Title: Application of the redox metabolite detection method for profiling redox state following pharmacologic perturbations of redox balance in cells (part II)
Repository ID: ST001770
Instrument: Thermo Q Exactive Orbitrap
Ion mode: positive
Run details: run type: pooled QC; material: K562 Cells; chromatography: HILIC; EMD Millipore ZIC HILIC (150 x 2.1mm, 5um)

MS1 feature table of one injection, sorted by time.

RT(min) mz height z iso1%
7.44 236.072 2.0e5 - -
7.44 191.105 1.9e5 - -
7.44 142.096 1.8e5 - -
7.44 245.065 1.8e5 - -
7.44 437.132 1.7e5 - -
7.44 308.133 1.6e5 - -
7.44 313.175 1.3e5 - -
7.44 215.063 1.3e5 - -
7.44 344.133 1.2e5 - -
7.44 83.060 9.1e4 - -
7.44 198.128 9.1e4 - -
7.44 96.068 9.0e4 - -
7.44 366.115 8.4e4 - -
7.44 159.149 5.3e4 - -
7.47 174.085 6.7e5 - -
7.47 145.099 6.3e5 - -
7.47 182.090 4.2e5 - -
7.47 182.073 3.8e5 - -
7.47 120.052 3.1e5 - -
7.47 175.058 3.0e5 - -
7.47 170.100 2.1e5 - -
7.47 131.162 1.7e5 - -
7.47 107.049 1.5e5 - -
7.47 139.123 1.4e5 - -
7.47 288.202 1.3e5 - -
7.47 86.060 1.2e5 - -
7.47 261.054 1.0e5 - -
7.47 154.134 1.0e5 - -
7.47 150.076 1.0e5 - -
7.47 440.053 9.6e4 - -
7.47 182.145 9.4e4 - -
7.47 170.082 8.4e4 - -
7.47 290.123 7.9e4 - -
7.47 446.069 7.4e4 - -
7.47 787.601 7.1e4 - -
7.47 100.076 7.0e4 - -
7.47 293.063 7.0e4 - -
7.51 248.016 1.2e5 - -
7.51 195.074 1.1e5 - -
7.51 134.081 1.0e5 - -
7.51 325.143 1.0e5 - -
7.51 445.164 9.8e4 - -
7.51 260.196 8.7e4 - -
7.51 209.069 8.7e4 - -
7.51 172.152 8.0e4 - -
7.51 360.362 7.3e4 - -
7.51 746.602 7.1e4 - -
7.51 166.107 6.3e4 - -
7.51 344.227 6.3e4 - -
7.51 144.138 5.6e4 - -
7.51 126.055 5.2e4 - -
7.54 246.040 8.4e4 - -
7.54 252.095 7.4e4 - -
7.54 130.086 6.9e4 - -
7.54 353.120 6.5e4 - -
7.54 74.060 6.0e4 - -
7.54 220.133 4.8e4 - -
7.58 285.091 1.2e5 - -
7.58 400.243 6.6e4 - -
7.58 139.112 5.6e4 - -
7.58 149.100 4.9e4 - -
7.62 189.087 2.9e5 - -
7.62 431.384 1.5e5 - -
7.62 208.169 1.3e5 - -
7.62 235.128 1.3e5 - -
7.62 161.092 1.2e5 - -
7.62 428.275 1.2e5 - -
7.62 146.092 9.7e4 - -
7.62 250.188 7.9e4 - -
7.62 177.113 7.8e4 - -
7.62 285.200 7.0e4 - -
7.62 532.438 6.7e4 - -
7.62 133.061 6.4e4 - -
7.62 193.053 5.1e4 - -
7.62 260.074 4.9e4 - -
7.65 162.119 7.0e5 - -
7.65 276.143 3.7e5 - -
7.65 224.058 2.0e5 - -
7.65 417.208 2.0e5 - -
7.65 210.196 1.1e5 - -
7.65 230.113 1.0e5 - -
7.65 153.041 9.7e4 - -
7.65 537.165 8.5e4 - -
7.65 620.435 8.1e4 - -
7.65 436.341 7.2e4 - -
7.65 265.179 6.3e4 - -
7.69 163.109 5.8e5 - -
7.69 233.063 4.5e5 - -
7.69 307.064 1.4e5 1 28
7.69 464.373 1.1e5 - -
7.69 285.081 1.0e5 - -
7.69 304.247 8.0e4 - -
7.69 310.310 4.8e4 - -
7.73 144.102 1.1e6 - -
7.73 162.120 9.0e5 - -
7.73 236.014 3.8e5 - -
7.73 162.057 2.5e5 - -
7.73 128.953 1.3e5 - -
7.73 255.008 1.0e5 - -
7.73 374.062 9.9e4 - -
7.73 159.117 9.0e4 - -
7.73 222.043 8.3e4 - -
7.73 758.565 7.7e4 - -
7.73 83.060 6.8e4 - -
7.76 279.101 2.7e5 - -
7.76 225.098 1.1e5 - -
7.76 399.249 1.0e5 - -
7.76 102.091 1.0e5 - -
7.76 147.115 9.6e4 - -
7.76 576.409 9.2e4 - -
7.76 229.093 7.8e4 - -
7.76 120.055 6.8e4 - -
7.76 74.060 5.8e4 - -
7.80 832.114 2.6e5 - -
7.80 371.112 1.3e5 - -
7.80 252.997 1.2e5 - -
7.80 251.075 1.1e5 - -
7.80 171.090 9.9e4 - -
7.80 620.435 7.7e4 - -
7.80 173.056 7.3e4 - -
7.80 128.070 6.5e4 - -
7.83 392.192 2.0e5 - -
7.83 129.066 1.2e5 - -
7.83 407.110 1.2e5 - -
7.83 134.081 9.1e4 - -
7.83 399.080 7.8e4 - -
7.83 624.170 7.6e4 - -
7.83 596.215 7.5e4 - -
7.83 216.066 7.1e4 - -
7.83 318.079 6.4e4 - -
7.87 277.089 8.5e5 1 8
7.87 156.102 8.4e5 1 8
7.87 219.026 5.3e5 - -
7.87 213.063 3.7e5 - -
7.87 230.186 3.5e5 - -
7.87 405.569 2.4e5 - -
7.87 163.060 1.7e5 - -
7.87 221.113 1.5e5 - -
7.87 316.188 1.5e5 - -
7.87 112.076 1.5e5 - -
7.87 203.062 1.2e5 - -
7.87 488.177 9.4e4 - -
7.87 226.025 9.3e4 - -
7.87 230.006 9.2e4 - -
7.87 195.101 9.2e4 - -
7.87 186.076 8.8e4 - -
7.87 129.102 8.8e4 - -
7.87 192.086 7.8e4 - -
7.87 176.105 7.7e4 - -
7.87 414.177 7.2e4 - -
7.87 252.108 6.3e4 - -
7.87 353.120 5.4e4 - -
7.87 398.239 5.3e4 - -
7.87 192.978 5.3e4 - -
7.91 213.123 1.0e6 1 11
7.91 145.049 6.8e5 - -
7.91 198.097 5.8e5 - -
7.91 147.022 5.1e5 - -
7.91 391.101 4.8e5 - -
7.91 261.120 3.9e5 - -
7.91 127.039 3.8e5 - -
7.91 85.028 3.7e5 - -
7.91 193.095 3.4e5 - -
7.91 89.107 2.3e5 - -
7.91 413.083 2.0e5 - -
7.91 220.071 1.8e5 - -
7.91 414.140 1.8e5 - -
7.91 274.187 1.8e5 - -
7.91 89.034 1.4e5 - -
7.91 386.146 1.4e5 - -
7.91 281.029 1.2e5 - -
7.91 389.214 1.1e5 - -
7.91 390.105 1.0e5 - -
7.91 256.081 1.0e5 - -
7.91 401.113 9.9e4 - -
7.91 222.097 8.4e4 - -
7.91 157.097 7.8e4 - -
7.91 293.063 7.8e4 - -
7.91 407.075 7.3e4 - -
7.91 157.133 7.0e4 - -
7.91 147.162 6.9e4 - -
7.91 284.135 6.6e4 - -
7.91 195.074 5.9e4 - -
7.91 309.049 5.5e4 - -
7.94 202.082 1.1e6 1 9
7.94 241.129 4.6e5 - -
7.94 249.108 4.0e5 - -
7.94 143.081 1.4e5 - -
7.94 203.223 1.4e5 - -
7.94 172.169 8.6e4 - -
7.94 590.123 8.1e4 - -
7.94 198.128 8.0e4 - -
7.94 102.055 8.0e4 - -
7.94 265.179 6.6e4 - -
7.94 328.105 6.6e4 - -
7.94 126.102 6.6e4 - -
7.94 189.123 6.5e4 - -
7.94 448.991 6.0e4 - -
7.94 440.267 5.8e4 - -
7.98 314.084 6.8e5 1 11
7.98 376.026 5.8e5 - -
7.98 274.092 4.5e5 1 16
7.98 405.189 2.3e5 - -
7.98 130.086 2.2e5 - -
7.98 355.233 1.0e5 - -
7.98 246.108 7.0e4 - -
7.98 307.026 6.2e4 - -
7.98 213.094 6.0e4 - -
7.98 269.124 5.6e4 - -
7.98 191.111 5.5e4 - -
7.98 151.112 5.2e4 - -
8.01 244.129 7.5e5 1 10
8.01 149.027 6.4e5 - -
8.01 204.009 2.3e5 - -
8.01 181.008 1.3e5 - -
8.01 210.017 1.2e5 - -
8.01 172.067 1.0e5 - -
8.01 177.113 9.1e4 - -
8.01 537.165 8.8e4 - -
8.01 337.160 8.7e4 - -
8.01 158.096 8.4e4 - -
8.01 282.221 6.9e4 - -
8.01 300.201 5.8e4 - -
8.01 532.439 5.5e4 - -
8.01 333.030 5.4e4 - -
8.01 383.217 4.7e4 - -
8.05 236.149 2.0e5 - -
8.05 288.166 1.1e5 - -
8.05 471.292 9.5e4 - -
8.05 178.122 7.1e4 - -
8.05 304.248 7.0e4 - -
8.05 150.112 5.6e4 - -
8.09 152.047 6.3e5 - -
8.09 224.112 2.3e5 - -
8.09 269.110 9.1e4 - -
8.09 243.108 8.6e4 - -
8.09 263.052 7.3e4 - -
8.09 183.160 6.6e4 - -
8.09 185.055 6.0e4 - -
8.12 247.128 6.8e5 1 12
8.12 209.003 2.3e5 - -
8.12 123.040 1.4e5 - -
8.12 377.030 1.2e5 - -
8.12 225.048 8.8e4 - -
8.12 100.076 8.2e4 - -
8.12 169.035 6.8e4 - -
8.12 261.108 6.0e4 - -
8.12 84.044 5.4e4 - -
8.12 261.242 5.3e4 - -
8.12 419.224 5.2e4 - -
8.12 114.055 4.8e4 - -
8.12 128.107 4.7e4 - -
8.16 279.118 5.5e5 - -
8.16 530.997 3.8e5 - -
8.16 231.145 2.2e5 - -
8.16 207.086 1.9e5 - -
8.16 117.066 1.4e5 - -
8.16 242.123 1.2e5 - -
8.16 226.082 1.2e5 - -
8.16 270.154 1.2e5 - -
8.16 283.139 1.0e5 - -
8.16 150.076 9.5e4 - -
8.16 285.199 8.7e4 - -
8.16 574.056 8.2e4 - -
8.16 110.071 5.1e4 - -
8.20 344.090 1.1e6 1 16
8.20 203.102 8.6e5 1 10
8.20 204.086 4.5e5 - -
8.20 361.207 3.4e5 - -
8.20 406.131 1.9e5 - -
8.20 276.144 1.5e5 - -
8.20 213.015 1.4e5 - -
8.20 186.076 1.1e5 - -
8.20 375.223 1.0e5 - -
8.20 221.113 9.8e4 - -
8.20 291.021 8.9e4 - -
8.20 163.075 8.5e4 - -
8.20 205.085 8.0e4 - -
8.20 309.041 7.7e4 - -
8.20 98.984 7.7e4 - -
8.20 523.053 7.2e4 - -
8.20 159.149 7.1e4 - -
8.20 444.331 6.9e4 - -
8.23 269.039 1.0e6 - -
8.23 259.092 7.9e5 1 14
8.23 319.023 3.4e5 - -
8.23 398.008 2.9e5 - -
8.23 227.102 2.9e5 - -
8.23 245.112 2.2e5 - -
8.23 395.132 2.1e5 1 37
8.23 565.054 1.7e5 - -
8.23 221.042 1.5e5 - -
8.23 391.283 1.2e5 - -
8.23 203.183 8.7e4 - -
8.23 207.097 7.4e4 - -
8.23 127.050 6.6e4 - -
8.23 238.180 6.5e4 - -
8.27 318.979 2.1e5 - -
8.27 260.123 2.0e5 - -
8.27 256.092 1.6e5 - -
8.27 319.035 1.3e5 - -
8.27 365.050 1.2e5 - -
8.27 787.601 9.5e4 - -
8.27 370.069 8.3e4 - -
8.27 978.963 8.2e4 - -
8.27 172.060 6.6e4 - -
8.30 254.069 9.1e5 1 7
8.30 229.957 5.9e5 - -
8.30 90.055 4.8e5 - -
8.30 211.947 4.2e5 - -
8.30 120.011 3.1e5 - -
8.30 70.777 3.0e5 - -
8.30 641.009 3.0e5 - -
8.30 70.776 2.0e5 - -
8.30 165.996 2.0e5 - -
8.30 322.997 1.6e5 - -
8.30 332.075 1.6e5 - -
8.30 328.011 1.4e5 - -
8.30 183.964 1.3e5 - -
8.30 199.169 1.3e5 - -
8.30 79.750 1.0e5 - -
8.30 139.975 9.9e4 - -
8.30 976.969 9.8e4 - -
8.30 130.086 8.8e4 - -
8.34 680.966 1.1e6 1 24
8.34 272.999 6.0e5 1 14
8.34 262.128 3.4e5 - -
8.34 344.993 2.2e5 - -
8.34 260.160 2.2e5 - -
8.34 298.096 2.0e5 - -
8.34 235.092 1.7e5 - -
8.34 185.968 1.5e5 - -
8.34 301.978 1.5e5 - -
8.34 330.128 9.9e4 - -
8.37 282.118 1.0e6 1 15
8.37 264.107 4.3e5 - -
8.37 552.075 2.8e5 1 25
8.37 474.255 2.7e5 - -
8.37 106.086 2.5e5 - -
8.37 626.239 2.2e5 - -
8.37 343.986 1.6e5 - -
8.37 391.127 1.5e5 - -
8.37 428.123 1.3e5 - -
8.37 526.043 1.0e5 - -
8.37 125.071 1.0e5 - -
8.37 105.074 1.0e5 - -
8.37 358.233 8.0e4 - -
8.41 174.087 1.1e6 - -
8.41 228.144 9.6e5 - -
8.41 322.106 9.0e5 - -
8.41 339.263 7.9e5 1 22
8.41 284.196 6.4e5 1 17
8.41 241.129 5.2e5 - -
8.41 383.399 2.7e5 - -
8.41 147.076 2.5e5 - -
8.41 210.089 2.2e5 - -
8.41 129.066 1.8e5 - -
8.41 236.112 1.7e5 - -
8.41 139.050 1.4e5 - -
8.41 70.065 1.1e5 - -
8.41 732.552 1.0e5 - -
8.41 195.101 8.1e4 - -
8.45 364.062 1.1e6 - -
8.45 253.102 1.1e6 1 9
8.45 187.107 1.0e6 1 11
8.45 146.081 9.0e5 - -
8.45 286.139 8.1e5 - -
8.45 255.118 6.6e5 - -
8.45 702.948 3.3e5 1 29
8.45 192.086 3.3e5 - -
8.45 286.149 3.0e5 - -
8.45 256.138 2.9e5 - -
8.45 252.144 2.7e5 - -
8.45 294.117 2.1e5 - -
8.45 244.190 1.4e5 - -
8.45 100.112 1.1e5 - -
8.45 382.000 9.1e4 - -
8.48 165.076 1.1e6 - -
8.48 362.968 9.3e5 1 13
8.48 129.054 8.3e5 - -
8.48 233.063 7.2e5 - -
8.48 147.065 6.1e5 - -
8.48 238.092 6.0e5 - -
8.48 219.097 5.9e5 - -
8.48 337.160 5.0e5 - -
8.48 563.110 4.3e5 1 19
8.48 147.029 4.3e5 - -
8.48 192.065 4.0e5 - -
8.48 210.097 3.9e5 - -
8.48 159.051 3.8e5 - -
8.48 111.044 3.2e5 - -
8.48 167.034 3.2e5 - -
8.48 200.113 3.0e5 - -
8.48 346.124 2.9e5 - -
8.48 202.034 2.6e5 - -
8.48 228.107 2.5e5 - -
8.48 194.117 2.2e5 - -
8.48 397.978 2.0e5 - -
8.48 244.117 1.8e5 - -
8.48 173.055 1.8e5 - -
